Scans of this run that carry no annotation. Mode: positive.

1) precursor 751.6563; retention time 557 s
751.6521 999
716.5652 86
652.6408 123
59.0624 142

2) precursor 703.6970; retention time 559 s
703.6954 999
685.5497 15
640.6342 12
369.3517 9
360.3490 12
344.2693 6
343.2570 12
184.0739 109

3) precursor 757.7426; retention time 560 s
757.7449 999
715.6099 18
697.5924 299
696.5833 12
637.5290 17
397.2903 8
356.2535 21
355.2539 28
338.2450 88
337.2418 116
184.0735 36
100.1120 272
83.0869 18
55.0572 12

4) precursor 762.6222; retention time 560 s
702.6026 67
680.6218 999
601.5218 33
573.4904 38
547.4736 22
545.4515 42
519.4418 43
491.4071 56
465.3958 119
463.3824 40
343.2567 27
184.0744 39

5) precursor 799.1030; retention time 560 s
799.1061 192
605.0765 342
587.0651 42
411.0477 999
393.0327 36
217.0182 640

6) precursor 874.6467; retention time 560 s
874.6553 837
680.6219 999
217.0183 470

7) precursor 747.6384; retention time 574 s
747.6379 999
730.7097 71
649.5153 50
553.6178 15
195.0310 18
185.0787 13
184.0818 20
184.0682 50
59.0626 65

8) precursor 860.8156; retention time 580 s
860.8160 774
843.7005 72
603.5322 82
601.5178 999
589.4897 37
575.5014 297
573.4867 302
561.4435 35
561.3553 26
549.4882 136
547.4707 117
195.0346 48
184.0737 28
59.0624 41

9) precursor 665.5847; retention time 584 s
665.5821 804
648.5494 179
648.5171 448
647.6996 269
647.6835 179
647.5793 806
630.5643 795
370.3593 271
369.3520 999
339.2895 130
161.1342 89
147.1197 43

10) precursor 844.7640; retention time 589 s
827.7027 999
786.6018 152
601.5060 374
600.5065 205
599.4940 671
598.4933 410
575.4949 132
573.4785 438
572.4754 291
549.4787 888
548.4749 907
547.4662 977
546.4592 636
545.4520 292

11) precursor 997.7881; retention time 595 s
915.7004 48
824.6558 34
741.6317 24
503.4096 23
487.4314 51
445.3670 98
430.3757 32
429.3716 999
196.0394 114
195.0369 463
184.0773 52
165.0924 30
116.9683 36

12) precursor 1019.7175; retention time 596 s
1019.7214 667
966.5884 77
959.6199 55
899.7122 133
874.6937 84
873.6976 63
825.6897 999
824.6810 259
823.6802 51
783.5820 70
653.4522 82
217.0180 66
195.0370 617
116.9677 73

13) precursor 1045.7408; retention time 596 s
1045.7404 999
900.7009 34
899.7045 50
851.6618 35
824.6647 26
823.6559 33
195.0353 949
116.9678 48

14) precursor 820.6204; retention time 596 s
803.7043 284
603.5244 623
602.5221 375
577.5097 268
576.5066 232
575.4946 552
574.4899 407
549.4789 554
548.4754 497
547.4675 406
523.4631 913
522.4600 999
521.4507 791
520.4445 499

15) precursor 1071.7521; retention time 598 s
1071.7545 962
901.7059 20
877.7054 23
195.0364 999
116.9688 44

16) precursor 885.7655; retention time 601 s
885.7584 999
882.9094 24
868.7287 6
59.0634 207

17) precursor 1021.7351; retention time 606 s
1021.7396 999
977.7572 24
902.7244 43
901.7336 72
876.7328 20
876.6852 29
871.7441 38
863.7143 19
195.0357 940
116.9678 47

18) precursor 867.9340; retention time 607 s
799.6721 257
611.8817 494
608.5628 926
607.5793 393
606.5396 224
580.5468 274
580.5128 219
579.5420 657
578.5255 766
577.5038 328
565.7900 325
564.8091 460
563.7964 999
551.4896 321

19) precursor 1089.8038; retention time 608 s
1089.7883 105
927.7411 23
925.7229 151
902.7268 59
901.7162 67
895.7369 36
875.6942 33
871.7362 24
237.0837 999
211.0340 40
195.0369 179
184.0741 27
116.9685 30

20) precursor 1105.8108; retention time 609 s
1088.6870 44
1047.7391 22
1045.6890 22
911.7834 162
911.7500 57
902.7457 35
901.7134 90
876.7072 39
875.7098 77
737.4684 23
253.0887 999
237.0851 22
195.0358 247
59.0627 45

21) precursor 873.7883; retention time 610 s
856.7416 811
602.5236 701
601.5151 426
600.5015 390
599.4955 317
578.5154 392
577.5101 411
576.5081 999
575.5010 607
574.4902 821
573.4846 420
552.4976 183
551.4958 275
550.4920 191

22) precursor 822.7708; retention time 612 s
605.5405 207
579.5265 184
577.5103 909
576.5066 685
551.4929 499
550.4913 443
549.4801 999
548.4752 766
547.4717 210
525.4781 617
524.4760 667
523.4658 841
522.4600 645
521.4539 254

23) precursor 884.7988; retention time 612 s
867.7454 548
866.8347 128
849.7331 65
625.5197 59
603.5334 72
601.5201 159
599.5045 639
597.4893 256
589.5200 582
587.5043 999
585.4896 307
580.8319 56
575.5017 53
561.4882 63

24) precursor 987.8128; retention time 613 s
987.8137 999
951.7563 16
929.7453 8
928.7936 6
928.7131 75
927.6971 269
905.7586 10
905.7216 6
902.7271 125
825.7180 13
575.5002 12
549.4990 9
547.4762 10
59.0630 43

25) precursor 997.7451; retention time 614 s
997.7507 868
980.7830 33
937.7673 24
937.7341 56
903.7297 38
877.7350 72
851.6971 36
698.5260 30
697.5197 36
652.5405 93
650.5205 67
649.5266 47
195.0363 999
116.9685 65

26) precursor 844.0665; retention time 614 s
826.8252 480
826.7770 253
786.5919 197
578.5203 127
575.5132 126
571.4706 252
549.4885 288
547.5027 226
547.4657 411
546.5609 308
544.5476 999
523.4714 322
250.2556 181
184.0742 227

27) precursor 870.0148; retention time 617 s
853.7213 365
852.7339 274
834.6984 361
811.6327 999
811.6009 445
597.4920 917
574.4939 525
573.5056 300
573.4843 225
570.5620 485
563.5089 148
549.4827 550
523.4863 143
509.4446 141

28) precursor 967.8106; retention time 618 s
950.7926 999
932.8608 92
773.6605 134
601.5225 148
578.5272 188
577.5250 72
504.4255 122
490.4218 120
489.4368 115
446.3732 242
431.3860 321
430.3840 223
111.0920 253
59.0623 360

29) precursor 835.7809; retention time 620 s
590.5215 258
578.5212 501
577.5211 197
576.5078 979
575.5034 448
564.5080 599
563.5040 252
562.4916 999
561.4872 498
550.4924 327
538.4917 795
537.4875 491
536.4752 758
535.4718 431

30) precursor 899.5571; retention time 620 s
896.8974 74
882.7609 920
864.7515 141
626.5231 142
604.5380 518
603.5360 343
602.5211 999
601.5184 888
600.5065 908
599.5032 764
598.4913 111
576.5070 143
575.5034 92
339.2903 73

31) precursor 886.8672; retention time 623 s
869.7603 374
868.8483 87
851.7474 48
615.5347 38
613.5198 58
603.5349 52
601.5199 520
599.5043 555
591.5342 156
589.5192 999
587.5044 581
575.5037 43
563.5038 41
263.2377 34

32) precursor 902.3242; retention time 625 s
902.3242 118
885.7780 51
884.7781 107
613.8947 37
605.5399 118
604.5372 500
603.5283 484
602.5218 999
601.5174 486
597.8650 76
579.5248 24
577.5140 51
575.5001 47
265.2533 29

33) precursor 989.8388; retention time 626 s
989.8320 999
930.7150 88
929.7081 463
907.7837 75
907.7527 181
906.7473 31
904.7606 22
879.7359 26
874.7905 43
857.7609 22
641.5223 21
601.5256 46
577.5259 23
59.0622 30

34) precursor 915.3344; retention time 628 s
915.3331 999
614.8956 32
613.8923 233
612.8862 562
611.8800 796
610.8733 750
609.8679 93
59.0624 17

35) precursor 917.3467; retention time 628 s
917.3443 804
914.3991 31
614.8968 148
613.8911 774
612.8844 999
611.8803 229
610.8842 37

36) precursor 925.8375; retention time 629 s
908.7805 522
652.5372 172
628.5387 231
627.5363 111
626.5237 415
625.5190 212
624.5064 216
623.5040 98
604.5397 999
603.5353 554
602.5233 107
578.5232 353
577.5195 225
287.2374 99

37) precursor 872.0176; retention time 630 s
854.8169 256
854.7368 151
601.5175 127
600.6113 402
599.4962 306
598.4901 110
575.4999 314
574.5944 378
574.4940 219
573.4875 227
572.5775 999
369.3541 263
252.2668 134
250.2531 146

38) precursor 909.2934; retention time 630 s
909.2982 999
905.7549 194
625.5101 32
613.9022 22
612.8860 24
611.8788 56
610.8839 42
610.8627 53
609.8638 101
608.8593 128
607.8537 122
606.8484 135
605.8387 165
604.8374 124

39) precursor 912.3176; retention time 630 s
912.3157 999
895.7798 12
894.8617 48
625.5175 10
613.8941 26
613.5229 12
612.8848 80
611.8793 128
610.8735 179
609.8677 233
608.8596 268
607.8545 229
606.8483 20
591.5343 33

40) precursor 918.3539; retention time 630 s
918.3497 772
915.4031 26
615.8987 21
614.8992 279
613.8910 999
612.8867 284
611.9037 41

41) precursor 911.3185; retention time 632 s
911.3110 999
613.8916 19
612.8855 53
611.8782 78
610.8713 117
609.8685 129
608.9488 8
608.8604 185
607.8557 202
606.8477 167
605.8423 20
563.5079 12
537.4896 8

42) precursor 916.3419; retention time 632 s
916.3389 999
614.8946 30
613.8912 256
612.8860 594
611.8792 656
610.8730 74

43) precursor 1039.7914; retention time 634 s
1039.7921 999
986.7641 47
957.7977 50
905.7932 29
905.7651 31
896.7773 20
881.7608 76
195.0361 826
184.0718 22
116.9684 45

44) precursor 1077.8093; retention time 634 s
1077.7987 999
195.0358 921
184.0721 29
116.9676 39

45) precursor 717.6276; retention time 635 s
717.6270 999
700.6134 37
398.3942 47
396.3665 61
395.3698 153
372.3622 306
371.3600 718
370.3547 707
369.3522 277
184.0730 155
162.1331 33
161.1366 30
149.1265 40
147.1146 51

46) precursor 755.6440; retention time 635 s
755.6368 811
696.5757 999
369.3709 143
369.3506 191
135.1161 29
59.0615 348

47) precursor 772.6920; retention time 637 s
772.6988 999
770.1022 19
754.6339 9
737.5677 28
425.2997 28
370.3534 59
369.3535 46
344.1988 175
344.1829 35
343.1949 331
184.0755 116
161.1370 13
100.1132 323
83.0842 9

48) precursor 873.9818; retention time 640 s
856.7794 121
856.7509 301
603.5333 200
602.6379 114
602.5120 205
601.5186 721
600.5076 537
599.5067 382
577.5168 528
576.5008 973
575.5059 999
574.5944 851
574.4863 198
573.4982 142

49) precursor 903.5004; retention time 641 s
900.9106 33
886.7931 170
630.5533 72
629.5511 42
606.5531 405
605.5506 316
604.5367 976
603.5336 999
602.5229 453
601.5190 358
578.5220 39
577.5184 31
576.5069 28
265.2523 36

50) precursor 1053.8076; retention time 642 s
1053.7998 999
195.0361 866
116.9672 37

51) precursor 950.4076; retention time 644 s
950.4091 999
907.7711 27
646.9523 51
645.9491 479
644.9409 57
643.8790 17
614.8984 25
613.8927 251
612.8871 20
603.5212 12

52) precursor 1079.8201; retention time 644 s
1079.8215 999
195.0364 879
184.0730 62
116.9672 40

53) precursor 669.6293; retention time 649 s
669.6297 588
372.3631 454
371.3598 999
370.3564 824
369.3527 224
162.1359 23
161.1329 23
147.1169 21

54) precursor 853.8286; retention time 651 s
608.5690 21
580.5397 999
579.5360 476
552.5084 550
551.5040 308

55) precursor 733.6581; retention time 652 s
733.6613 999
411.3981 41
369.3507 512
287.2694 38
273.2580 41
259.2448 64
243.2130 100
203.1808 29
184.0755 41
175.1545 86
149.1377 46
135.1157 68
133.1045 29
59.0635 204

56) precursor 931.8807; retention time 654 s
914.8225 177
658.5858 108
634.5852 378
633.5834 180
632.5702 999
631.5669 496
630.5550 248
629.5508 113
606.5525 91
604.5386 513
603.5345 293
602.5226 254
601.5185 144
576.5061 53

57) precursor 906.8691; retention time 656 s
903.9286 23
889.8166 54
633.5772 273
632.5688 66
609.5726 61
608.5691 60
607.5581 999
606.5540 720
605.5436 740
604.5375 492
603.5333 146
579.5253 52
578.5210 46
577.5176 287

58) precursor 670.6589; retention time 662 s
371.3592 709
370.3557 999
369.3517 418
161.1325 22
147.1172 22

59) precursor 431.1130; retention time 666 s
431.1114 94
237.0832 999
195.0362 673
134.9796 29
116.9683 156

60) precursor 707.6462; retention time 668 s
707.6412 999
648.5690 76
647.5745 101
251.9694 63
59.0639 266

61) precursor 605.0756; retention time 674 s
605.0767 116
411.0927 27
411.0466 999
217.0177 984

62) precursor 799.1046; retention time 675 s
799.1013 184
605.0780 330
587.0652 25
411.0462 999
393.0333 30
217.0182 540

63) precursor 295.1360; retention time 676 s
295.1373 38
237.0833 999
195.0361 917
152.9890 21
134.9783 62
116.9681 502

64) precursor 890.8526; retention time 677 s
890.8492 999
873.8270 110
645.6129 87
619.5941 101
617.5848 400
605.5517 42
603.5328 130
593.5855 319
591.5695 937
589.5565 123
577.5063 24
575.5031 54
565.5547 33
563.5320 33

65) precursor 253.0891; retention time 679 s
253.0894 119
195.0365 999
152.9896 28
134.9790 56
116.9682 653
114.9520 23
88.9375 21
59.0628 426

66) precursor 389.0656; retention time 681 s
389.0666 69
371.0537 201
195.0364 999
152.9882 21
134.9786 36
116.9681 271

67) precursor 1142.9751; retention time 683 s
1142.9641 136
1125.9407 107
445.3687 117
429.3731 999

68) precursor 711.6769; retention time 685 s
711.6748 999
413.2483 76
370.3508 107
369.3490 98
59.0619 289

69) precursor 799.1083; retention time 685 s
799.1049 186
605.0768 332
587.0717 34
411.0487 999
393.0389 27
217.0189 635

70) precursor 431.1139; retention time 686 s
431.1115 89
237.0828 999
195.0358 640
134.9784 37
116.9685 154

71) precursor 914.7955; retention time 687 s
914.7993 999
832.5594 19
486.4295 226
429.3773 68
165.0914 125
137.0964 9

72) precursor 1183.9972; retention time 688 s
1183.9954 999
1148.8352 23
445.3672 266
430.3748 18
429.3731 801

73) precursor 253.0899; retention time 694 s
253.0895 128
195.0361 999
152.9890 34
134.9777 51
116.9685 679
114.9544 24
88.9384 26
59.0629 464

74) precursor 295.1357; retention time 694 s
295.1342 48
237.0834 999
195.0361 950
134.9784 76
116.9683 521

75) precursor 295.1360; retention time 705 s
295.1374 40
237.0838 999
195.0365 937
152.9893 22
134.9789 59
116.9683 518

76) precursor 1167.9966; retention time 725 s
1167.9998 799
503.4207 50
445.3666 399
430.3819 25
429.3730 999

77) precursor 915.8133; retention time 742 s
915.8098 999
833.6570 24
833.5953 15
830.5745 15
771.5043 12
721.4758 140
253.0899 11
195.0363 6
59.0628 43

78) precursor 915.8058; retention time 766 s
915.8110 999
833.6468 10
833.5775 35
830.5864 16
830.5599 13
793.7422 9
771.4844 6
721.5801 9
721.4851 99
721.4561 41
253.0913 12
59.0621 62

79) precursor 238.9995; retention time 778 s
238.9994 999
197.0411 269
196.0378 106
195.0360 26
180.9808 66
163.0745 225
152.8923 34
118.9743 28
117.9708 120
116.9665 277
105.0341 151
80.9484 34
77.0404 41
59.0504 28

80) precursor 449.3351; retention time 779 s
449.3378 999
389.1947 27
388.9892 56
364.8971 26
364.0429 26
363.9568 26
326.8985 31
254.9760 89
238.9989 28
197.0402 56
195.0509 25
195.0365 114
173.0798 31
59.0626 888

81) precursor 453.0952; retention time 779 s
453.0924 316
259.0646 999
217.0185 304

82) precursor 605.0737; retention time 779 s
605.0733 114
411.0466 899
217.0182 999

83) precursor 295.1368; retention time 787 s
295.1379 41
237.0841 999
195.0367 941
152.9897 22
134.9789 59
116.9685 503

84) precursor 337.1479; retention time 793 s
337.1465 364
279.0934 999
278.0362 27
277.0236 62
254.9814 95
238.9960 29
238.0874 27
232.9713 35
216.9466 41
201.0469 179
195.0367 51
143.1186 34
104.9934 29
59.0627 345

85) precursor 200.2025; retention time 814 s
200.2011 674
159.0327 69
158.9957 72
140.0027 143
116.9863 41
114.0910 64
98.9752 999
71.9528 32
56.9669 24
54.9883 47

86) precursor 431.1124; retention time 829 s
431.1127 101
237.0831 999
195.0362 681
134.9788 32
116.9682 152

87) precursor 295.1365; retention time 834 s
295.1373 40
237.0837 999
195.0363 937
152.9889 23
134.9784 59
116.9682 516

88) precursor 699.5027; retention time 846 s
699.4950 999
601.5178 250
579.5358 222
561.3904 6
120.9677 6

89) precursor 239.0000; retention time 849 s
239.0006 999
197.0412 309
196.0408 79
195.0362 28
180.9775 80
163.0756 227
152.8894 37
134.9781 25
117.9709 108
116.9681 284
105.0339 135
80.9495 36
77.0398 30
59.0510 30

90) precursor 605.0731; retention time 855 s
605.0784 111
411.0466 874
217.0181 999

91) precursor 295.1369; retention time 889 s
295.1374 39
237.0833 999
195.0362 917
152.9893 22
134.9790 58
116.9682 505

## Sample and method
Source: Homo sapiens
Clinical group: healthy control
Method: positive mode QTOF
Material: fasted plasma
Title: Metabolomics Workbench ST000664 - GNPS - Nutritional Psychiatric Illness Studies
